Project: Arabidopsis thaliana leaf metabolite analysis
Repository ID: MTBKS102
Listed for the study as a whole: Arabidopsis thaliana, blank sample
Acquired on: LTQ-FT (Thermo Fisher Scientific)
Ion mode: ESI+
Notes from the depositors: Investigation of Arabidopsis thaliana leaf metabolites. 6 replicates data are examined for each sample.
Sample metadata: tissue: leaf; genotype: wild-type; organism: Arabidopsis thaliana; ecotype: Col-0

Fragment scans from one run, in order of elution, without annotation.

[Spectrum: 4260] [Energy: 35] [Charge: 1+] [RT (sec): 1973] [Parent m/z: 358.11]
#m/z | I
340.62 | 214
339.46 | 23
208.22 | 30
207.12 | 1000
$$$$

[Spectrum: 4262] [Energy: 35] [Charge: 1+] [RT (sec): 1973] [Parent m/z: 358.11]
#m/z | I
340.72 | 202
339.75 | 43
208.14 | 28
207.13 | 1000
$$$$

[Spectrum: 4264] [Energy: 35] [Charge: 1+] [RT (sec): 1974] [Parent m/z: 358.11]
#m/z | I
340.63 | 251
208.17 | 39
207.06 | 1000
$$$$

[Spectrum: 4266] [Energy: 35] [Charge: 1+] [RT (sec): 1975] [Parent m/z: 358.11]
#m/z | I
340.82 | 189
339.88 | 60
208.11 | 26
207.06 | 1000
$$$$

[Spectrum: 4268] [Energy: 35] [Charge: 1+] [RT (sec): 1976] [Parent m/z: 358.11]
#m/z | I
340.67 | 205
339.66 | 31
208.17 | 21
207.10 | 1000
$$$$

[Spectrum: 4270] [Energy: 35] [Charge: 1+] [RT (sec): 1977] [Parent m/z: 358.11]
#m/z | I
341.06 | 79
340.41 | 157
339.21 | 18
208.19 | 23
207.08 | 1000
$$$$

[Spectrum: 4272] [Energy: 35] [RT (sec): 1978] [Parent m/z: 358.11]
#m/z | I
340.69 | 245
339.59 | 30
208.08 | 27
207.12 | 1000
$$$$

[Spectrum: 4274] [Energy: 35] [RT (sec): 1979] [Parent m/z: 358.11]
#m/z | I
340.67 | 226
339.61 | 19
208.07 | 21
207.08 | 1000
$$$$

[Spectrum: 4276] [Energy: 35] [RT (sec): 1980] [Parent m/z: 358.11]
#m/z | I
341.09 | 81
340.38 | 160
339.53 | 11
338.80 | 11
208.20 | 24
207.06 | 1000
$$$$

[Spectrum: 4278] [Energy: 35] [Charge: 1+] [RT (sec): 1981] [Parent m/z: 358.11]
#m/z | I
341.00 | 90
340.38 | 143
339.33 | 25
208.16 | 25
207.11 | 1000
$$$$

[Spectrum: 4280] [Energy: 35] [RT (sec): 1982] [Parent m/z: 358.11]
#m/z | I
340.66 | 223
339.54 | 26
208.22 | 25
207.06 | 1000
$$$$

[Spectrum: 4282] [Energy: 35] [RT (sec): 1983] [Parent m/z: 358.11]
#m/z | I
340.64 | 234
339.43 | 27
208.12 | 23
207.09 | 1000
$$$$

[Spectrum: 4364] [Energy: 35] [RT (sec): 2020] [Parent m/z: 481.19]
#m/z | I
463.83 | 14
462.86 | 805
462.24 | 96
461.30 | 32
445.02 | 167
439.90 | 10
433.98 | 11
419.17 | 112
418.51 | 18
393.09 | 10
335.03 | 1000
316.89 | 224
316.17 | 35
237.03 | 11
232.94 | 22
230.93 | 112
215.10 | 29
212.97 | 48
197.12 | 12
147.08 | 11
$$$$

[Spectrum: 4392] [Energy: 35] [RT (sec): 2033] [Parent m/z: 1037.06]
#m/z | I
1020.69 | 291
1019.26 | 329
1018.18 | 1000
1017.16 | 458
1014.40 | 302
1011.86 | 297
1010.67 | 263
1009.35 | 405
1008.41 | 628
1007.48 | 240
1006.68 | 466
1005.47 | 785
1004.01 | 309
1002.90 | 722
983.34 | 272
977.81 | 457
973.17 | 263
960.35 | 260
874.18 | 409
832.55 | 289
830.69 | 359
471.00 | 286
$$$$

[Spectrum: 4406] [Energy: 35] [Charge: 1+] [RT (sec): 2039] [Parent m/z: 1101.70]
#m/z | I
1084.67 | 104
1083.56 | 250
1044.49 | 69
1043.44 | 329
970.54 | 27
892.38 | 142
891.36 | 70
859.25 | 37
834.39 | 60
666.38 | 228
665.26 | 1000
648.41 | 100
647.26 | 184
632.32 | 38
607.23 | 77
598.27 | 36
536.28 | 29
514.34 | 28
504.18 | 45
486.15 | 92
485.21 | 106
339.09 | 38
$$$$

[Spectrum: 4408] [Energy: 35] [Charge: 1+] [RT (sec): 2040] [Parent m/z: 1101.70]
#m/z | I
1084.65 | 116
1083.61 | 265
1044.44 | 60
1043.43 | 332
988.60 | 35
970.50 | 31
892.39 | 154
891.34 | 45
874.59 | 31
859.38 | 43
833.70 | 35
745.38 | 31
666.34 | 187
665.30 | 1000
648.34 | 68
647.23 | 184
632.39 | 43
607.38 | 93
514.20 | 30
486.24 | 86
485.21 | 124
339.21 | 61
$$$$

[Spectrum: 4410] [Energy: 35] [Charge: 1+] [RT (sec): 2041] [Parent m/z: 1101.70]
#m/z | I
1084.52 | 155
1083.58 | 345
1075.22 | 51
1060.74 | 37
1044.52 | 90
1043.40 | 424
893.44 | 35
892.38 | 180
891.38 | 65
859.61 | 68
834.54 | 37
745.23 | 36
666.38 | 242
665.26 | 1000
648.35 | 88
647.27 | 251
607.34 | 90
536.29 | 33
504.13 | 50
486.29 | 100
485.19 | 159
339.23 | 84
$$$$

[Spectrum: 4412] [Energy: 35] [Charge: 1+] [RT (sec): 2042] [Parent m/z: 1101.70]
#m/z | I
1084.63 | 93
1083.55 | 206
1075.75 | 30
1073.22 | 34
1044.48 | 61
1043.46 | 313
970.47 | 26
892.39 | 103
891.26 | 40
834.36 | 31
666.31 | 170
665.26 | 1000
648.26 | 47
647.18 | 204
632.42 | 37
607.24 | 77
536.32 | 27
504.35 | 45
486.24 | 80
485.20 | 93
391.21 | 33
339.24 | 42
$$$$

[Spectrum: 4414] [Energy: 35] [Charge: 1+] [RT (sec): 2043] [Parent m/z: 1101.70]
#m/z | I
1084.85 | 103
1083.57 | 239
1073.44 | 32
1044.53 | 56
1043.32 | 346
970.48 | 30
892.42 | 117
891.52 | 99
859.37 | 44
834.27 | 45
666.28 | 198
665.27 | 1000
648.33 | 69
647.22 | 232
632.37 | 31
607.22 | 95
536.22 | 45
514.31 | 32
504.36 | 45
486.27 | 80
485.24 | 127
339.10 | 43
$$$$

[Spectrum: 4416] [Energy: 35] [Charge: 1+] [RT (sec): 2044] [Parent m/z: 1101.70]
#m/z | I
1084.56 | 141
1083.57 | 245
1080.88 | 41
1068.44 | 41
1044.55 | 51
1043.45 | 408
892.39 | 129
891.32 | 55
859.48 | 34
834.43 | 35
745.39 | 33
666.37 | 169
665.25 | 1000
648.33 | 63
647.29 | 196
632.24 | 42
607.30 | 87
536.33 | 32
504.20 | 51
486.24 | 103
485.29 | 123
339.22 | 40
$$$$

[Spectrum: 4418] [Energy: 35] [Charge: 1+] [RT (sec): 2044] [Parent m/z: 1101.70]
#m/z | I
1084.58 | 183
1083.52 | 202
1082.47 | 38
1075.65 | 34
1044.50 | 68
1043.39 | 366
892.36 | 114
891.43 | 45
834.33 | 30
666.24 | 261
665.27 | 1000
648.35 | 57
647.30 | 214
607.37 | 79
536.18 | 37
514.34 | 38
504.27 | 35
486.24 | 96
485.19 | 119
391.22 | 35
357.17 | 27
339.26 | 33
$$$$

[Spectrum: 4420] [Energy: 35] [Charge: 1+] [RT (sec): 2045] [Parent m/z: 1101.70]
#m/z | I
1084.58 | 72
1083.51 | 270
1081.26 | 34
1044.39 | 79
1043.39 | 352
971.55 | 27
892.50 | 142
891.82 | 56
859.56 | 33
834.43 | 42
745.32 | 32
666.34 | 188
665.32 | 1000
648.39 | 73
647.31 | 245
632.29 | 46
607.29 | 71
514.26 | 28
504.22 | 43
486.27 | 115
485.35 | 158
339.21 | 41
$$$$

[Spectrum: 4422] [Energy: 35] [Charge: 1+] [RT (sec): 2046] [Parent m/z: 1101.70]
#m/z | I
1084.64 | 114
1083.66 | 239
1044.49 | 44
1043.39 | 303
892.42 | 155
891.36 | 52
859.43 | 27
834.30 | 29
745.38 | 36
666.24 | 203
665.23 | 1000
648.25 | 60
647.29 | 198
632.27 | 65
608.37 | 24
607.29 | 118
598.29 | 36
504.20 | 45
487.27 | 27
486.24 | 74
485.30 | 122
372.20 | 25
$$$$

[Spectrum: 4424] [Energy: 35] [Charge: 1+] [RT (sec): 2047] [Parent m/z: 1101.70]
#m/z | I
1084.70 | 112
1083.48 | 245
1068.65 | 35
1044.57 | 88
1043.49 | 263
892.37 | 124
891.38 | 49
859.55 | 34
834.44 | 64
745.26 | 41
666.22 | 272
665.24 | 1000
648.26 | 113
647.18 | 167
632.26 | 34
619.35 | 46
607.27 | 90
514.33 | 32
486.19 | 76
485.27 | 127
391.19 | 32
339.26 | 50
$$$$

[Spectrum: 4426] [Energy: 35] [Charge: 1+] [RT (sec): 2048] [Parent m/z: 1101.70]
#m/z | I
1084.54 | 142
1083.54 | 221
1044.61 | 89
1043.36 | 352
893.47 | 29
892.32 | 120
891.41 | 71
874.42 | 28
859.35 | 36
745.11 | 26
666.42 | 222
665.29 | 1000
648.31 | 68
647.30 | 206
632.17 | 28
607.27 | 94
598.38 | 26
536.38 | 39
486.20 | 73
485.26 | 90
391.26 | 41
339.21 | 75
$$$$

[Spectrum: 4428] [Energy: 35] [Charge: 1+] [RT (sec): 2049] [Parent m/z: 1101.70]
#m/z | I
1084.64 | 181
1083.51 | 222
1081.02 | 47
1044.61 | 45
1043.51 | 401
892.43 | 129
891.74 | 51
859.29 | 40
834.30 | 40
745.45 | 41
666.38 | 281
665.25 | 1000
648.37 | 80
647.21 | 210
632.22 | 37
607.32 | 116
598.68 | 30
504.29 | 34
486.30 | 90
485.37 | 124
391.20 | 31
339.26 | 51
$$$$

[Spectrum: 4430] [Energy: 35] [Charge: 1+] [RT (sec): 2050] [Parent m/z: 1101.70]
#m/z | I
1084.63 | 127
1083.49 | 224
1081.44 | 40
1044.47 | 60
1043.35 | 327
892.33 | 127
891.38 | 57
834.21 | 57
745.36 | 30
666.38 | 251
665.26 | 1000
648.38 | 68
647.23 | 222
632.20 | 30
607.27 | 107
536.18 | 40
514.31 | 30
504.26 | 36
486.31 | 75
485.29 | 154
391.29 | 37
339.28 | 48
$$$$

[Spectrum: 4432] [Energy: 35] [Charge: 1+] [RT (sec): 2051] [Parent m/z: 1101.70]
#m/z | I
1084.68 | 84
1083.63 | 248
1082.83 | 45
1044.39 | 49
1043.39 | 345
892.38 | 155
891.40 | 49
859.47 | 30
834.35 | 52
745.33 | 39
666.37 | 201
665.26 | 1000
648.36 | 62
647.24 | 195
632.18 | 69
607.27 | 107
514.17 | 29
504.29 | 62
486.16 | 108
485.24 | 139
391.11 | 34
339.18 | 60
$$$$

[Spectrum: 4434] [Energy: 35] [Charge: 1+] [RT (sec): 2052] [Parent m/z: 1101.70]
#m/z | I
1084.56 | 129
1083.51 | 224
1058.82 | 33
1044.47 | 51
1043.37 | 365
988.46 | 37
892.47 | 113
891.49 | 60
859.37 | 42
834.37 | 68
745.28 | 49
666.37 | 257
665.29 | 1000
648.28 | 82
647.25 | 222
632.21 | 37
607.29 | 76
536.26 | 29
504.19 | 49
486.29 | 100
485.32 | 161
339.22 | 45
$$$$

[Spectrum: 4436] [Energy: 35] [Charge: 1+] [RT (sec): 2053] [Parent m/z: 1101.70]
#m/z | I
1084.63 | 103
1083.57 | 261
1063.74 | 40
1044.45 | 72
1043.40 | 315
892.42 | 123
891.61 | 69
834.25 | 61
746.30 | 36
745.37 | 40
666.32 | 247
665.25 | 1000
648.29 | 47
647.26 | 188
632.27 | 37
607.25 | 80
514.30 | 42
504.42 | 34
486.25 | 124
485.26 | 121
391.28 | 32
339.13 | 51
$$$$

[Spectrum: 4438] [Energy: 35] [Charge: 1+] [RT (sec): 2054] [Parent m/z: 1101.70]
#m/z | I
1084.50 | 111
1083.51 | 251
1044.44 | 208
1043.40 | 280
893.39 | 71
892.32 | 152
859.24 | 47
834.30 | 37
667.37 | 45
666.33 | 341
665.30 | 1000
648.25 | 74
647.27 | 197
632.26 | 36
608.22 | 44
607.22 | 97
514.17 | 28
504.33 | 34
487.22 | 30
486.27 | 80
485.32 | 125
339.11 | 43
$$$$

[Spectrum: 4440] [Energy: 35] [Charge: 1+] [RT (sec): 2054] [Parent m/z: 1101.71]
#m/z | I
1084.65 | 134
1083.54 | 240
1044.45 | 75
1043.41 | 333
971.53 | 28
892.38 | 157
891.35 | 48
834.40 | 38
745.23 | 35
666.23 | 261
665.24 | 1000
648.23 | 66
647.28 | 266
632.32 | 33
607.34 | 108
536.22 | 29
514.31 | 27
504.29 | 47
486.28 | 83
485.28 | 130
391.10 | 28
339.22 | 65
$$$$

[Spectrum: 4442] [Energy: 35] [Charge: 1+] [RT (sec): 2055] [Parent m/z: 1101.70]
#m/z | I
1084.60 | 130
1083.56 | 249
1082.04 | 27
1044.51 | 41
1043.41 | 320
988.51 | 28
892.38 | 147
891.38 | 40
859.43 | 27
834.27 | 40
746.39 | 26
745.28 | 32
666.34 | 174
665.24 | 1000
648.34 | 46
647.25 | 187
632.22 | 39
607.26 | 75
536.30 | 32
486.19 | 92
485.23 | 148
339.24 | 61
$$$$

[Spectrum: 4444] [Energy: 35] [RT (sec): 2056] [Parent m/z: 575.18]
#m/z | I
557.75 | 13
556.76 | 116
403.17 | 18
350.82 | 68
332.96 | 22
225.12 | 65
208.18 | 68
207.08 | 1000
175.04 | 72
$$$$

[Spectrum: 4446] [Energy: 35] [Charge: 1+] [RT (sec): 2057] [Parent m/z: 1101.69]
#m/z | I
1084.56 | 127
1083.57 | 269
1074.27 | 51
1044.37 | 127
1043.44 | 402
892.41 | 144
891.70 | 95
859.45 | 45
834.38 | 54
745.29 | 62
666.25 | 305
665.28 | 1000
648.39 | 76
647.29 | 277
632.24 | 44
607.30 | 103
598.30 | 58
504.12 | 56
486.29 | 93
485.28 | 104
391.28 | 44
339.19 | 63
$$$$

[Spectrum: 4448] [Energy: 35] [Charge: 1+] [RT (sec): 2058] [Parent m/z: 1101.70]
#m/z | I
1084.69 | 127
1083.66 | 221
1082.99 | 76
1044.52 | 70
1043.38 | 381
988.52 | 40
892.42 | 118
891.66 | 69
859.59 | 34
834.18 | 58
745.33 | 37
666.36 | 276
665.29 | 1000
648.32 | 78
647.27 | 185
632.35 | 37
607.36 | 78
536.33 | 49
514.35 | 35
504.20 | 37
486.28 | 97
485.26 | 147
$$$$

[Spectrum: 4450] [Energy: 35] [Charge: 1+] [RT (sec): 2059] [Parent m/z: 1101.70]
#m/z | I
1084.78 | 150
1083.56 | 209
1044.52 | 68
1043.46 | 418
893.43 | 34
892.34 | 111
891.35 | 42
859.32 | 50
745.36 | 48
666.22 | 227
665.28 | 1000
648.40 | 30
647.34 | 207
632.33 | 31
607.46 | 81
598.48 | 33
536.31 | 34
504.19 | 53
486.18 | 118
485.30 | 128
391.36 | 29
339.32 | 51
$$$$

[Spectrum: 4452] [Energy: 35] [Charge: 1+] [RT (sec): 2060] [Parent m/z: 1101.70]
#m/z | I
1084.68 | 101
1083.56 | 251
1082.26 | 34
1073.74 | 33
1044.61 | 33
1043.42 | 388
988.50 | 36
892.40 | 148
891.40 | 47
859.50 | 60
834.45 | 42
745.27 | 33
666.33 | 203
665.23 | 1000
648.36 | 65
647.25 | 186
607.38 | 122
514.15 | 38
504.38 | 35
486.20 | 98
485.22 | 144
339.15 | 46
$$$$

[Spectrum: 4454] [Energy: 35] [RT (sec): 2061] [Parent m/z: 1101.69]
#m/z | I
1084.59 | 99
1083.52 | 261
1073.59 | 37
1044.54 | 88
1043.42 | 354
971.60 | 42
892.31 | 158
891.31 | 37
859.33 | 48
834.31 | 37
666.26 | 224
665.23 | 1000
648.28 | 67
647.26 | 249
632.36 | 57
607.29 | 105
536.26 | 36
504.39 | 56
486.24 | 78
485.24 | 80
391.20 | 37
339.12 | 37
$$$$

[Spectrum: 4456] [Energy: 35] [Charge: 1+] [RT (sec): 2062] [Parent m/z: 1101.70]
#m/z | I
1084.63 | 129
1083.60 | 227
1082.85 | 54
1044.56 | 66
1043.42 | 407
892.36 | 129
891.55 | 80
834.28 | 46
745.37 | 34
666.35 | 241
665.25 | 1000
648.29 | 72
647.32 | 289
632.23 | 49
607.35 | 107
598.31 | 35
536.36 | 38
504.21 | 36
486.17 | 118
485.29 | 134
391.25 | 38
339.16 | 59
$$$$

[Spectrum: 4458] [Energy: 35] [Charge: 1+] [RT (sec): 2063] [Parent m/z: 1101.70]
#m/z | I
1084.54 | 97
1083.49 | 231
1081.58 | 28
1044.38 | 99
1043.38 | 327
893.20 | 26
892.38 | 114
891.49 | 54
859.20 | 34
834.39 | 38
745.39 | 33
666.32 | 213
665.23 | 1000
648.31 | 74
647.27 | 223
632.28 | 41
607.40 | 98
536.34 | 37
504.15 | 41
486.26 | 89
485.26 | 114
339.25 | 68
$$$$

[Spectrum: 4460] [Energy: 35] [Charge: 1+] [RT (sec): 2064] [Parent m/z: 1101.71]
#m/z | I
1084.63 | 111
1083.55 | 274
1044.51 | 60
1043.36 | 311
988.54 | 26
892.32 | 146
891.38 | 51
859.33 | 34
834.41 | 65
745.47 | 48
666.35 | 209
665.22 | 1000
648.29 | 50
647.26 | 201
632.29 | 38
607.35 | 90
514.30 | 32
504.25 | 43
486.22 | 76
485.24 | 128
391.21 | 33
339.23 | 33
$$$$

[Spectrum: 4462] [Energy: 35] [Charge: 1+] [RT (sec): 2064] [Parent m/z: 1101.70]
#m/z | I
1084.71 | 97
1083.47 | 233
1082.32 | 31
1053.03 | 35
1044.36 | 40
1043.39 | 322
892.48 | 112
891.62 | 89
859.50 | 42
834.34 | 61
745.37 | 35
666.36 | 192
665.23 | 1000
648.27 | 69
647.27 | 226
632.37 | 48
607.24 | 78
514.25 | 41
504.40 | 43
486.27 | 93
485.25 | 127
339.23 | 39
$$$$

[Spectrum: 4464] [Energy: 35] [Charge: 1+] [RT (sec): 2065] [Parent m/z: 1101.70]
#m/z | I
1084.60 | 89
1083.54 | 242
1080.28 | 54
1044.34 | 90
1043.44 | 349
988.49 | 31
970.41 | 28
892.29 | 145
891.60 | 51
859.33 | 44
834.39 | 52
745.25 | 40
666.31 | 240
665.30 | 1000
648.28 | 75
647.28 | 221
632.27 | 40
607.23 | 103
536.21 | 31
486.24 | 86
485.27 | 117
339.38 | 49
$$$$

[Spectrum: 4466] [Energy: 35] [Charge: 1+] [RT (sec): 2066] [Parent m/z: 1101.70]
#m/z | I
1084.55 | 117
1083.59 | 208
1044.49 | 61
1043.45 | 314
970.46 | 29
892.47 | 138
891.53 | 56
859.50 | 41
834.29 | 54
666.39 | 216
665.25 | 1000
648.28 | 55
647.26 | 187
632.47 | 54
607.28 | 122
536.30 | 32
514.35 | 37
504.26 | 76
486.34 | 90
485.30 | 128
391.23 | 43
339.12 | 82
$$$$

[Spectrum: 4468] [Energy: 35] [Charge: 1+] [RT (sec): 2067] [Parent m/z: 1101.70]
#m/z | I
1084.57 | 96
1083.58 | 238
1075.36 | 22
1044.60 | 106
1043.40 | 294
892.35 | 138
891.39 | 35
875.41 | 31
859.35 | 37
834.36 | 42
745.18 | 25
666.28 | 250
665.23 | 1000
648.26 | 58
647.24 | 192
632.32 | 38
607.29 | 98
536.25 | 33
514.42 | 27
486.26 | 76
485.28 | 141
339.26 | 45
$$$$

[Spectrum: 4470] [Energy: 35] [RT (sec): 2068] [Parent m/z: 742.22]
#m/z | I
709.71 | 140
692.41 | 371
691.67 | 110
690.95 | 44
576.42 | 57
558.54 | 868
557.58 | 89
556.65 | 46
544.71 | 231
544.03 | 57
543.40 | 38
538.69 | 52
537.96 | 38
530.67 | 792
529.91 | 117
516.86 | 313
516.20 | 65
405.00 | 68
390.97 | 124
383.03 | 1000
331.16 | 757
330.30 | 119
$$$$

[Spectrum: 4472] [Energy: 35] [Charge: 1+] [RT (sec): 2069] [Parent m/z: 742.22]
#m/z | I
714.72 | 33
710.19 | 37
709.55 | 103
692.21 | 545
576.38 | 39
558.47 | 820
557.19 | 86
544.61 | 322
543.77 | 104
538.45 | 82
530.81 | 520
530.13 | 218
516.78 | 447
405.12 | 77
391.17 | 103
390.51 | 30
383.09 | 1000
332.11 | 37
331.11 | 708
330.30 | 103
299.15 | 38
275.16 | 29
$$$$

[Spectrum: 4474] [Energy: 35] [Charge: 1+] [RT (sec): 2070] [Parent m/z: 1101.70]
#m/z | I
1084.57 | 119
1083.54 | 240
1044.42 | 66
1043.39 | 321
988.35 | 29
893.52 | 28
892.50 | 148
891.76 | 75
859.46 | 39
834.25 | 58
810.70 | 27
666.23 | 214
665.22 | 1000
648.40 | 78
647.24 | 239
632.32 | 36
607.28 | 101
504.19 | 51
486.33 | 80
485.32 | 161
391.35 | 29
339.24 | 58
$$$$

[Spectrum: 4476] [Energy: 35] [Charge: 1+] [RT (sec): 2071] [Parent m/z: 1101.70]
#m/z | I
1084.55 | 133
1083.59 | 188
1082.89 | 33
1044.44 | 89
1043.45 | 312
988.33 | 31
892.39 | 127
891.59 | 60
859.34 | 34
834.39 | 39
810.57 | 52
666.37 | 283
665.27 | 1000
648.41 | 81
647.24 | 225
632.34 | 54
607.23 | 79
536.16 | 47
504.18 | 47
486.27 | 93
485.31 | 149
339.25 | 38
$$$$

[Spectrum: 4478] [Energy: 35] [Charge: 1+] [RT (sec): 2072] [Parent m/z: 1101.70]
#m/z | I
1084.64 | 110
1083.51 | 191
1044.49 | 60
1043.34 | 342
988.48 | 28
970.40 | 32
892.30 | 127
891.30 | 40
834.23 | 46
666.20 | 188
665.19 | 1000
648.42 | 64
647.25 | 218
632.32 | 34
607.31 | 110
536.25 | 35
514.24 | 42
504.21 | 29
486.16 | 93
485.29 | 113
391.28 | 29
339.11 | 57
$$$$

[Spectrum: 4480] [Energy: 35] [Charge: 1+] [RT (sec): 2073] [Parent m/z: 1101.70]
#m/z | I
1084.62 | 74
1083.65 | 239
1083.04 | 43
1044.56 | 49
1043.45 | 333
970.37 | 33
892.40 | 128
891.55 | 42
745.33 | 29
666.33 | 257
665.27 | 1000
648.36 | 54
647.29 | 214
632.32 | 64
607.26 | 92
598.25 | 29
536.30 | 37
514.28 | 40
504.43 | 37
486.24 | 85
485.29 | 131
339.14 | 69
$$$$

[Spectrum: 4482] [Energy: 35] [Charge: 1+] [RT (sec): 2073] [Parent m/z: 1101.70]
#m/z | I
1084.58 | 99
1083.67 | 240
1082.93 | 47
1045.99 | 49
1044.49 | 83
1043.39 | 339
988.67 | 28
893.42 | 38
892.44 | 114
891.40 | 50
859.27 | 36
745.28 | 40
666.32 | 195
665.21 | 1000
648.24 | 55
647.22 | 158
607.32 | 84
536.29 | 31
504.10 | 46
486.16 | 98
485.28 | 116
339.17 | 70
$$$$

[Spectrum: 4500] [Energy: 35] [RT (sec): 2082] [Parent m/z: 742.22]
#m/z | I
709.93 | 53
692.59 | 294
691.81 | 81
691.13 | 28
660.49 | 26
576.78 | 41
576.14 | 23
558.41 | 513
557.24 | 49
556.49 | 52
555.09 | 20
544.68 | 138
543.61 | 27
538.25 | 32
530.71 | 848
529.99 | 206
516.96 | 153
404.97 | 40
391.08 | 102
383.09 | 1000
331.11 | 608
275.23 | 24
$$$$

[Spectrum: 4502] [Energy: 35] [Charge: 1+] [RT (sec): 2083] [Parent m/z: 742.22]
#m/z | I
709.84 | 83
692.33 | 374
690.97 | 31
576.80 | 29
562.32 | 24
558.25 | 506
556.98 | 47
556.30 | 23
555.20 | 26
553.43 | 34
544.50 | 112
543.54 | 35
538.66 | 52
530.79 | 684
530.18 | 350
517.22 | 51
516.54 | 122
404.94 | 40
391.18 | 85
383.07 | 1000
351.17 | 23
331.17 | 599
$$$$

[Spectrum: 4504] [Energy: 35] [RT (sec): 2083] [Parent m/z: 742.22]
#m/z | I
709.66 | 54
692.48 | 335
691.01 | 28
660.38 | 26
576.65 | 39
575.76 | 18
558.26 | 510
556.98 | 22
556.33 | 24
544.72 | 91
544.03 | 65
538.50 | 40
530.66 | 1000
529.82 | 100
516.76 | 129
404.96 | 28
391.12 | 70
384.14 | 20
383.11 | 963
351.05 | 19
331.16 | 401
271.11 | 19
$$$$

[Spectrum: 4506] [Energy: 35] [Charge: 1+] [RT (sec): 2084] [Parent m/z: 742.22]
#m/z | I
722.12 | 22
709.84 | 56
692.44 | 397
691.52 | 92
576.53 | 56
558.44 | 513
557.26 | 25
556.60 | 51
555.45 | 29
544.71 | 103
544.07 | 58
538.63 | 36
530.69 | 1000
530.06 | 102
529.18 | 24
516.70 | 147
404.93 | 49
391.00 | 117
383.15 | 966
331.11 | 433
330.34 | 33
275.18 | 19
$$$$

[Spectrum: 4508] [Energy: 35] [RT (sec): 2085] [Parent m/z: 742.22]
#m/z | I
709.82 | 71
692.62 | 271
691.91 | 264
579.79 | 21
576.45 | 95
558.35 | 628
557.08 | 61
556.06 | 34
553.30 | 23
544.44 | 175
543.30 | 22
538.47 | 38
537.85 | 27
530.78 | 1000
529.82 | 142
516.93 | 234
516.19 | 23
405.02 | 46
390.92 | 120
383.09 | 928
331.18 | 456
330.09 | 26
$$$$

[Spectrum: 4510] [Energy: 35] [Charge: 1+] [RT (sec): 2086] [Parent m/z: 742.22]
#m/z | I
725.18 | 26
709.84 | 46
692.43 | 563
691.38 | 82
660.84 | 27
576.77 | 75
576.12 | 38
558.50 | 583
557.38 | 68
556.01 | 22
544.64 | 182
543.79 | 54
538.71 | 41
530.68 | 1000
529.74 | 105
516.95 | 315
516.21 | 32
405.16 | 72
390.95 | 124
383.09 | 951
331.10 | 523
330.09 | 38
$$$$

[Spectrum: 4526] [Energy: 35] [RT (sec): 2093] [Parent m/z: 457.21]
#m/z | I
439.89 | 14
438.99 | 1000
438.32 | 156
422.40 | 11
421.07 | 283
420.41 | 39
413.21 | 13
403.06 | 47
395.25 | 38
377.24 | 16
335.06 | 11
295.25 | 11
249.02 | 13
209.04 | 622
191.10 | 643
173.24 | 39
163.19 | 26
151.20 | 30
149.14 | 24
147.24 | 24
137.27 | 21
133.23 | 103
$$$$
